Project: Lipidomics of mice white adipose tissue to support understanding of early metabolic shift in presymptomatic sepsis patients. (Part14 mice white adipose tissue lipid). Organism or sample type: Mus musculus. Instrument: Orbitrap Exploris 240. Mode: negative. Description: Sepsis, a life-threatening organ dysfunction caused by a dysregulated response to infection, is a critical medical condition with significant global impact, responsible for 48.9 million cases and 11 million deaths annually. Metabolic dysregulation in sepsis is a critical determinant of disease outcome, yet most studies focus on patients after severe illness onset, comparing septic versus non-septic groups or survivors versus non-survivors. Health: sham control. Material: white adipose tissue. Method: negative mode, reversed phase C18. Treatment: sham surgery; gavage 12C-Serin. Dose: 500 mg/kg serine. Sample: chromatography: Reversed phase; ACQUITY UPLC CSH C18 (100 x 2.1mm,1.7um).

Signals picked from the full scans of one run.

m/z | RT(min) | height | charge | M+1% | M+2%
387.097 | 14.70 | 1.6e5 | 1 | 37 | -
670.591 | 14.70 | 1.6e5 | 1 | 47 | 34
1495.361 | 14.70 | 1.5e5 | 1 | 104 | 104
1482.341 | 14.70 | 1.1e5 | 1 | 136 | -
1223.132 | 14.70 | 8.2e4 | - | - | -
1100.274 | 14.70 | 8.1e4 | 1 | 80 | 56
877.216 | 14.70 | 8.0e4 | - | - | -
1221.132 | 14.71 | 2.4e5 | - | - | -
743.138 | 14.72 | 2.6e5 | 1 | 68 | 57
1384.109 | 14.76 | 8.1e4 | 1 | 75 | 55
1298.172 | 14.77 | 2.3e5 | 1 | 96 | 74
1296.171 | 14.77 | 1.3e5 | 1 | 123 | -
231.917 | 14.77 | 1.3e5 | - | - | -
492.109 | 14.78 | 1.0e5 | 1 | 35 | 95
221.889 | 14.78 | 9.9e4 | - | - | -
1435.211 | 14.78 | 8.6e4 | - | - | -
205.840 | 14.79 | 2.3e5 | - | - | -
299.002 | 14.79 | 1.3e5 | - | - | -
313.968 | 14.79 | 7.6e4 | - | - | -
1398.237 | 14.80 | 4.1e5 | - | - | -
219.845 | 14.80 | 2.8e5 | - | - | -
261.892 | 14.80 | 2.7e5 | - | - | -
217.866 | 14.80 | 1.4e5 | - | - | -
271.921 | 14.80 | 1.1e5 | - | - | -
785.535 | 14.80 | 1.0e5 | 1 | 53 | -
1403.237 | 14.80 | 9.4e4 | 1 | 49 | -
730.564 | 14.80 | 7.9e4 | - | - | -
703.545 | 14.80 | 7.7e4 | - | - | -
784.403 | 14.81 | 5.5e5 | 1 | 45 | 103
713.574 | 14.81 | 4.4e5 | 1 | 54 | 10
794.432 | 14.81 | 3.2e5 | 1 | 48 | 77
502.138 | 14.81 | 2.1e5 | 1 | 27 | 53
781.562 | 14.81 | 2.0e5 | 1 | 36 | -
788.399 | 14.81 | 1.9e5 | 1 | 44 | 18
229.920 | 14.81 | 1.8e5 | - | - | -
1441.191 | 14.81 | 1.4e5 | - | - | -
1279.099 | 14.81 | 1.3e5 | - | - | -
712.578 | 14.81 | 1.1e5 | - | - | -
1439.192 | 14.81 | 1.1e5 | - | - | -
512.166 | 14.81 | 9.8e4 | - | - | -
1277.099 | 14.81 | 9.8e4 | 1 | 104 | -
308.908 | 14.81 | 8.3e4 | - | - | -
229.874 | 14.81 | 8.3e4 | - | - | -
207.837 | 14.82 | 2.2e5 | - | - | -
215.868 | 14.82 | 1.9e5 | - | - | -
221.842 | 14.82 | 1.8e5 | - | - | -
299.866 | 14.82 | 1.0e5 | - | - | -
263.889 | 14.83 | 1.6e5 | - | - | -
493.242 | 14.83 | 1.1e5 | 1 | 39 | -
1173.288 | 14.83 | 9.0e4 | 1 | 116 | -
219.892 | 14.83 | 8.0e4 | - | - | -
1301.245 | 14.84 | 2.0e5 | 1 | 109 | -
1225.226 | 14.84 | 1.7e5 | 1 | 78 | 53
1224.228 | 14.84 | 1.3e5 | - | - | -
303.939 | 14.84 | 1.0e5 | - | - | -
1223.227 | 14.84 | 1.0e5 | - | - | -
297.869 | 14.84 | 8.5e4 | - | - | -
1187.251 | 14.86 | 5.9e5 | 1 | 107 | 109
1414.223 | 14.86 | 5.8e5 | 1 | 119 | -
1406.191 | 14.86 | 3.5e5 | 1 | 102 | 98
1424.251 | 14.86 | 3.0e5 | 1 | 124 | -
1097.201 | 14.86 | 2.1e5 | 1 | 109 | -
1311.211 | 14.86 | 1.6e5 | - | - | -
1404.189 | 14.86 | 1.6e5 | 1 | 132 | -
1405.325 | 14.87 | 2.6e5 | 1 | 121 | -
1313.213 | 14.87 | 9.7e4 | - | - | -
1440.193 | 14.88 | 1.3e5 | - | - | -
1369.149 | 14.88 | 1.3e5 | 1 | 80 | -
1088.127 | 14.88 | 7.9e4 | 1 | 52 | -
1442.191 | 14.90 | 1.2e5 | 1 | 70 | -
240.059 | 14.90 | 1.0e5 | - | - | -
239.060 | 14.91 | 6.8e5 | - | - | -
313.078 | 14.91 | 5.4e5 | 1 | 22 | 18
224.027 | 14.91 | 3.4e5 | - | - | -
297.047 | 14.91 | 3.2e5 | - | - | -
225.025 | 14.91 | 2.5e5 | - | - | -
241.057 | 14.91 | 8.7e4 | - | - | -
1337.268 | 14.92 | 2.4e5 | 1 | 122 | -
694.635 | 14.93 | 5.1e5 | 1 | 46 | 10
684.606 | 14.94 | 1.7e5 | 1 | 45 | 36
711.626 | 14.94 | 1.3e5 | 1 | 36 | -
229.921 | 14.97 | 1.5e5 | - | - | -
492.109 | 14.98 | 8.7e4 | - | - | -
217.866 | 14.99 | 1.3e5 | - | - | -
1303.243 | 14.99 | 1.2e5 | 1 | 77 | 54
221.889 | 14.99 | 1.0e5 | - | - | -
504.135 | 14.99 | 9.7e4 | - | - | -
207.837 | 15.00 | 2.7e5 | - | - | -
261.892 | 15.00 | 2.4e5 | - | - | -
219.845 | 15.00 | 2.4e5 | - | - | -
1099.200 | 15.00 | 1.4e5 | 1 | 59 | -
1097.201 | 15.00 | 1.2e5 | 1 | 104 | -
1301.245 | 15.00 | 9.5e4 | - | - | -
205.840 | 15.01 | 2.6e5 | - | - | -
215.868 | 15.01 | 1.8e5 | - | - | -
263.889 | 15.01 | 1.8e5 | - | - | -
1372.194 | 15.01 | 1.7e5 | 1 | 95 | 77
303.939 | 15.01 | 1.2e5 | - | - | -
1371.198 | 15.01 | 9.7e4 | - | - | -
297.869 | 15.01 | 8.8e4 | - | - | -
494.106 | 15.01 | 8.5e4 | 1 | 37 | 31
502.138 | 15.02 | 1.5e5 | 1 | 30 | -
219.892 | 15.02 | 1.1e5 | - | - | -
209.834 | 15.02 | 9.2e4 | - | - | -
299.866 | 15.02 | 9.0e4 | - | - | -
221.842 | 15.03 | 1.6e5 | - | - | -
305.936 | 15.03 | 8.1e4 | - | - | -
512.166 | 15.03 | 7.8e4 | 1 | 30 | -
231.918 | 15.04 | 1.0e5 | - | - | -
1488.238 | 15.08 | 8.9e4 | - | - | -
1490.236 | 15.09 | 1.6e5 | 1 | 91 | 87
313.078 | 15.10 | 3.5e5 | 1 | 25 | 15
224.027 | 15.10 | 2.1e5 | - | - | -
297.047 | 15.10 | 1.9e5 | - | - | -
225.025 | 15.10 | 1.7e5 | - | - | -
1489.239 | 15.12 | 1.2e5 | - | - | -
303.939 | 15.18 | 1.3e5 | - | - | -
219.892 | 15.18 | 1.1e5 | - | - | -
221.889 | 15.18 | 1.0e5 | - | - | -
299.866 | 15.18 | 9.0e4 | - | - | -
242.898 | 15.18 | 7.6e4 | - | - | -
207.837 | 15.19 | 2.4e5 | - | - | -
261.892 | 15.20 | 2.5e5 | - | - | -
205.840 | 15.20 | 2.4e5 | - | - | -
492.109 | 15.20 | 1.1e5 | - | - | -
209.834 | 15.20 | 9.3e4 | - | - | -
494.106 | 15.21 | 7.9e4 | 1 | 25 | 43
263.889 | 15.22 | 1.7e5 | - | - | -
502.138 | 15.22 | 1.6e5 | 1 | 29 | 65
305.936 | 15.22 | 7.8e4 | 1 | 19 | -
1447.965 | 15.26 | 2.7e5 | 1 | 90 | 43
224.027 | 15.28 | 1.4e5 | - | - | -
225.025 | 15.28 | 1.2e5 | - | - | -
297.047 | 15.28 | 1.1e5 | - | - | -
219.892 | 15.35 | 9.7e4 | - | - | -
242.898 | 15.37 | 9.2e4 | - | - | -
303.939 | 15.39 | 1.2e5 | - | - | -
209.834 | 15.39 | 8.7e4 | - | - | -
223.028 | 15.45 | 6.7e5 | - | - | -
224.027 | 15.45 | 9.0e4 | - | - | -
225.025 | 15.45 | 7.9e4 | - | - | -
297.047 | 15.45 | 7.7e4 | - | - | -
1449.981 | 15.48 | 8.9e4 | 1 | 103 | 48
305.936 | 15.55 | 7.9e4 | - | - | -
242.898 | 15.56 | 9.3e4 | - | - | -
223.028 | 15.60 | 5.6e5 | - | - | -
224.027 | 15.60 | 8.5e4 | - | - | -
223.028 | 15.90 | 4.6e5 | - | - | -
796.740 | 15.91 | 7.9e4 | 1 | 56 | 29
805.623 | 15.92 | 9.0e4 | - | - | -
303.939 | 16.06 | 1.0e5 | - | - | -
502.138 | 16.10 | 2.1e5 | - | - | -
257.819 | 16.18 | 8.6e4 | - | - | -
205.840 | 16.19 | 4.1e5 | - | - | -
221.025 | 16.19 | 2.4e5 | 1 | 7 | -
229.921 | 16.19 | 2.1e5 | - | - | -
221.842 | 16.19 | 2.0e5 | - | - | -
491.359 | 16.19 | 1.5e5 | 1 | 47 | -
231.918 | 16.19 | 1.5e5 | - | - | -
493.242 | 16.19 | 1.3e5 | 1 | 26 | -
299.002 | 16.19 | 1.2e5 | - | - | -
299.866 | 16.19 | 1.1e5 | - | - | -
210.950 | 16.19 | 1.1e5 | - | - | -
229.874 | 16.19 | 9.7e4 | - | - | -
256.955 | 16.19 | 8.8e4 | - | - | -
255.822 | 16.19 | 8.4e4 | - | - | -
207.837 | 16.20 | 4.2e5 | - | - | -
219.845 | 16.20 | 2.9e5 | - | - | -
226.966 | 16.20 | 2.7e5 | 1 | 13 | 12
215.868 | 16.20 | 2.3e5 | - | - | -
219.892 | 16.20 | 1.6e5 | - | - | -
221.889 | 16.20 | 1.6e5 | - | - | -
209.834 | 16.20 | 1.4e5 | - | - | -
308.907 | 16.20 | 9.9e4 | - | - | -
217.866 | 16.22 | 1.5e5 | - | - | -
305.936 | 16.33 | 7.9e4 | - | - | -
303.939 | 16.34 | 1.2e5 | - | - | -
310.906 | 16.44 | 8.5e4 | - | - | -
877.662 | 16.45 | 1.1e5 | 1 | 67 | -
294.953 | 16.46 | 1.7e5 | - | - | -
303.939 | 16.62 | 1.2e5 | - | - | -
227.493 | 16.70 | 1.4e5 | - | - | -
271.921 | 16.72 | 1.3e5 | - | - | -
504.135 | 16.73 | 1.5e5 | - | - | -
377.273 | 16.87 | 1.1e5 | - | - | -
919.709 | 16.90 | 1.2e5 | 1 | 74 | 31
242.898 | 17.34 | 9.1e4 | - | - | -
494.106 | 18.54 | 1.3e5 | - | - | -
261.892 | 19.05 | 3.1e5 | - | - | -
421.226 | 19.13 | 1.3e5 | - | - | -
297.869 | 19.13 | 1.3e5 | - | - | -
379.156 | 19.16 | 9.8e4 | 1 | 23 | -
263.889 | 19.17 | 2.0e5 | - | - | -
492.109 | 19.20 | 1.3e5 | - | - | -
544.185 | 19.28 | 1.1e5 | - | - | -
265.148 | 19.29 | 8.7e4 | - | - | -
393.171 | 19.34 | 1.0e5 | - | - | -
255.922 | 19.36 | 8.0e4 | - | - | -
303.939 | 19.76 | 1.3e5 | - | - | -
313.968 | 19.80 | 1.1e5 | - | - | -
326.188 | 20.01 | 8.6e4 | - | - | -
459.884 | 20.01 | 7.7e4 | - | - | -
512.166 | 20.30 | 1.1e5 | - | - | -
305.936 | 20.36 | 9.7e4 | - | - | -
673.875 | 20.41 | 9.6e4 | - | - | -
391.897 | 20.45 | 8.7e4 | - | - | -
238.932 | 20.48 | 2.9e5 | - | - | -
323.909 | 20.56 | 1.4e5 | - | - | -
537.901 | 20.56 | 1.3e5 | - | - | -
394.891 | 20.59 | 1.2e5 | - | - | -
326.903 | 20.59 | 9.0e4 | - | - | -
376.903 | 20.61 | 8.7e4 | - | - | -
401.925 | 20.64 | 1.6e5 | - | - | -
527.872 | 20.64 | 8.2e4 | - | - | -
265.951 | 20.67 | 2.2e5 | - | - | -
469.913 | 20.67 | 1.5e5 | - | - | -
296.890 | 20.68 | 1.1e5 | - | - | -
333.938 | 20.71 | 2.2e5 | - | - | -
326.903 | 20.77 | 8.5e4 | - | - | -
595.859 | 20.77 | 8.3e4 | - | - | -
429.859 | 20.82 | 8.6e4 | - | - | -
212.911 | 20.86 | 1.4e5 | - | - | -
240.929 | 20.88 | 1.1e5 | - | - | -
231.932 | 20.91 | 2.1e5 | - | - | -
557.834 | 20.92 | 9.6e4 | - | - | -
367.906 | 20.96 | 2.1e5 | 1 | 20 | -
299.919 | 20.96 | 1.1e5 | - | - | -
435.894 | 20.97 | 1.2e5 | - | - | -
374.906 | 20.98 | 2.3e5 | - | - | -
442.894 | 20.98 | 2.1e5 | - | - | -
308.917 | 20.98 | 1.0e5 | - | - | -
580.866 | 20.98 | 7.8e4 | - | - | -
306.919 | 20.99 | 3.2e5 | - | - | -
578.869 | 20.99 | 2.6e5 | - | - | -
510.881 | 20.99 | 2.2e5 | - | - | -
605.888 | 20.99 | 1.3e5 | - | - | -
379.931 | 20.99 | 1.2e5 | - | - | -
352.912 | 20.99 | 1.1e5 | - | - | -
512.879 | 20.99 | 9.6e4 | - | - | -
500.853 | 20.99 | 8.9e4 | - | - | -
565.834 | 20.99 | 8.6e4 | - | - | -
594.843 | 20.99 | 8.3e4 | - | - | -
249.964 | 20.99 | 8.1e4 | - | - | -
497.847 | 20.99 | 8.0e4 | - | - | -
624.861 | 20.99 | 7.7e4 | - | - | -
646.856 | 21.00 | 2.4e5 | - | - | -
714.843 | 21.00 | 1.8e5 | - | - | -
689.845 | 21.00 | 1.2e5 | - | - | -
841.794 | 21.00 | 9.4e4 | - | - | -
760.835 | 21.00 | 8.5e4 | - | - | -
633.821 | 21.00 | 8.3e4 | - | - | -
741.859 | 21.00 | 8.3e4 | - | - | -
553.870 | 21.00 | 7.9e4 | - | - | -
371.901 | 21.01 | 6.0e5 | - | - | -
439.888 | 21.01 | 5.0e5 | - | - | -
203.087 | 21.01 | 3.2e5 | - | - | -
507.876 | 21.01 | 3.0e5 | - | - | -
575.863 | 21.01 | 2.9e5 | - | - | -
711.837 | 21.01 | 2.8e5 | - | - | -
643.850 | 21.01 | 2.8e5 | - | - | -
779.825 | 21.01 | 1.9e5 | - | - | -
488.828 | 21.01 | 1.8e5 | - | - | -
847.812 | 21.01 | 1.7e5 | - | - | -
915.798 | 21.01 | 1.7e5 | - | - | -
825.818 | 21.01 | 1.4e5 | - | - | -
503.881 | 21.01 | 1.3e5 | - | - | -
757.831 | 21.01 | 1.3e5 | - | - | -
918.805 | 21.01 | 1.1e5 | - | - | -
692.790 | 21.01 | 1.0e5 | - | - | -
760.777 | 21.01 | 9.5e4 | - | - | -
621.858 | 21.01 | 9.2e4 | - | - | -
795.798 | 21.01 | 9.1e4 | 1 | 72 | -
233.931 | 21.01 | 8.6e4 | - | - | -
909.783 | 21.01 | 8.5e4 | - | - | -
303.913 | 21.01 | 8.3e4 | - | - | -
983.787 | 21.01 | 7.9e4 | - | - | -
977.769 | 21.01 | 7.7e4 | 1 | 52 | -
863.785 | 21.01 | 7.6e4 | - | - | -
656.885 | 21.02 | 6.3e5 | 1 | 16 | -
430.928 | 21.02 | 3.8e5 | 1 | 24 | 16
634.890 | 21.02 | 3.1e5 | 1 | 31 | 21
343.995 | 21.02 | 2.3e5 | - | - | -
922.817 | 21.02 | 1.9e5 | 1 | 32 | -
838.853 | 21.02 | 1.8e5 | 1 | 40 | -
928.835 | 21.02 | 1.8e5 | - | - | -
624.803 | 21.02 | 1.7e5 | - | - | -
893.808 | 21.02 | 1.4e5 | - | - | -
906.841 | 21.02 | 1.4e5 | - | - | -
410.812 | 21.02 | 1.3e5 | - | - | -
990.804 | 21.02 | 1.2e5 | - | - | -
727.812 | 21.02 | 1.2e5 | - | - | -
332.922 | 21.02 | 1.2e5 | - | - | -
556.816 | 21.02 | 1.1e5 | - | - | -
705.820 | 21.02 | 1.0e5 | - | - | -
659.825 | 21.02 | 9.8e4 | - | - | -
996.822 | 21.02 | 9.8e4 | - | - | -
402.885 | 21.02 | 9.2e4 | - | - | -
773.807 | 21.02 | 8.9e4 | - | - | -
591.837 | 21.02 | 8.4e4 | - | - | -
974.828 | 21.02 | 7.6e4 | - | - | -
724.872 | 21.03 | 5.2e5 | 1 | 14 | -
604.871 | 21.03 | 4.2e5 | - | - | -
536.884 | 21.03 | 4.1e5 | - | - | -
672.859 | 21.03 | 4.0e5 | - | - | -
498.915 | 21.03 | 3.7e5 | 1 | 18 | 14
566.903 | 21.03 | 3.7e5 | 1 | 27 | 22
740.846 | 21.03 | 3.5e5 | - | - | -
786.841 | 21.03 | 3.5e5 | 1 | 22 | -
808.833 | 21.03 | 2.9e5 | - | - | -
702.877 | 21.03 | 2.8e5 | 1 | 32 | 26
860.847 | 21.03 | 2.7e5 | - | - | -
770.865 | 21.03 | 2.4e5 | - | - | -
876.821 | 21.03 | 2.2e5 | 1 | 38 | -
944.809 | 21.03 | 2.1e5 | - | - | -
628.873 | 21.03 | 1.9e5 | - | - | -
782.830 | 21.03 | 1.8e5 | - | - | -
530.867 | 21.03 | 1.7e5 | - | - | -
400.909 | 21.03 | 1.6e5 | - | - | -
1012.797 | 21.03 | 1.5e5 | - | - | -
798.809 | 21.03 | 1.3e5 | - | - | -
776.815 | 21.03 | 1.3e5 | - | - | -
203.082 | 21.03 | 1.3e5 | - | - | -
662.833 | 21.03 | 1.3e5 | - | - | -
764.848 | 21.03 | 1.3e5 | - | - | -
730.821 | 21.03 | 1.2e5 | - | - | -
572.853 | 21.03 | 1.0e5 | - | - | -
950.759 | 21.03 | 1.0e5 | - | - | -
850.816 | 21.03 | 9.8e4 | - | - | -
968.808 | 21.03 | 9.5e4 | - | - | -
688.833 | 21.03 | 9.1e4 | - | - | -
844.802 | 21.03 | 8.7e4 | - | - | -
1126.779 | 21.03 | 8.7e4 | - | - | -
750.804 | 21.03 | 8.6e4 | - | - | -
1002.773 | 21.03 | 8.1e4 | - | - | -
980.775 | 21.03 | 7.8e4 | - | - | -
514.893 | 21.04 | 5.7e5 | 1 | 10 | -
582.880 | 21.04 | 5.5e5 | 1 | 14 | -
650.867 | 21.04 | 4.7e5 | 1 | 15 | -
718.854 | 21.04 | 4.1e5 | 1 | 12 | -
792.859 | 21.04 | 3.9e5 | 1 | 14 | -
468.896 | 21.04 | 2.9e5 | - | - | -
854.829 | 21.04 | 2.9e5 | 1 | 24 | -
598.854 | 21.04 | 2.3e5 | - | - | -
734.828 | 21.04 | 2.0e5 | 1 | 44 | -
870.802 | 21.04 | 1.6e5 | 1 | 44 | -
832.834 | 21.04 | 1.5e5 | - | - | -
938.791 | 21.04 | 1.5e5 | - | - | -
916.799 | 21.04 | 1.4e5 | - | - | -
848.811 | 21.04 | 1.3e5 | - | - | -
866.795 | 21.04 | 1.2e5 | - | - | -
934.784 | 21.04 | 1.1e5 | - | - | -
756.820 | 21.04 | 1.0e5 | - | - | -
1058.791 | 21.04 | 1.0e5 | - | - | -
640.841 | 21.04 | 1.0e5 | - | - | -
612.896 | 21.04 | 9.9e4 | - | - | -
1006.777 | 21.04 | 9.6e4 | - | - | -
1074.767 | 21.04 | 9.5e4 | - | - | -
620.845 | 21.04 | 9.1e4 | - | - | -
892.795 | 21.04 | 8.8e4 | - | - | -
816.859 | 21.04 | 7.7e4 | - | - | -
310.931 | 21.05 | 4.5e5 | - | - | -
666.841 | 21.05 | 2.1e5 | - | - | -
322.904 | 21.05 | 1.1e5 | - | - | -
296.951 | 21.05 | 1.1e5 | - | - | -
203.074 | 21.05 | 1.1e5 | - | - | -
462.879 | 21.05 | 1.0e5 | - | - | -
984.784 | 21.05 | 9.0e4 | - | - | -
864.788 | 21.05 | 8.6e4 | - | - | -
996.758 | 21.05 | 8.5e4 | - | - | -
960.784 | 21.05 | 7.9e4 | - | - | -
408.933 | 21.05 | 7.9e4 | - | - | -
446.905 | 21.06 | 3.9e5 | - | - | -
802.817 | 21.06 | 2.2e5 | - | - | -
712.838 | 21.06 | 1.7e5 | - | - | -
696.860 | 21.06 | 1.3e5 | - | - | -
560.886 | 21.06 | 1.2e5 | 1 | 35 | -
792.794 | 21.06 | 9.8e4 | - | - | -
928.773 | 21.06 | 9.3e4 | - | - | -
295.955 | 21.08 | 1.3e5 | - | - | -
780.825 | 21.08 | 1.3e5 | - | - | -
394.891 | 21.08 | 1.1e5 | - | - | -
526.866 | 21.08 | 8.9e4 | - | - | -
708.828 | 21.08 | 7.6e4 | - | - | -
228.963 | 21.09 | 1.5e5 | - | - | -
254.917 | 21.09 | 1.3e5 | - | - | -
390.892 | 21.09 | 8.7e4 | - | - | -
588.836 | 21.11 | 1.2e5 | - | - | -
492.898 | 21.12 | 1.4e5 | - | - | -
352.853 | 21.13 | 5.7e5 | - | - | -
500.784 | 21.13 | 4.3e5 | - | - | -
660.709 | 21.13 | 3.5e5 | - | - | -
420.841 | 21.13 | 3.3e5 | - | - | -
205.988 | 21.13 | 2.7e5 | - | - | -
366.905 | 21.13 | 1.5e5 | - | - | -
618.786 | 21.13 | 1.2e5 | - | - | -
262.858 | 21.13 | 1.0e5 | - | - | -
605.756 | 21.13 | 9.9e4 | - | - | -
204.940 | 21.13 | 7.8e4 | - | - | -
416.847 | 21.13 | 7.6e4 | - | - | -
272.959 | 21.14 | 1.2e5 | - | - | -
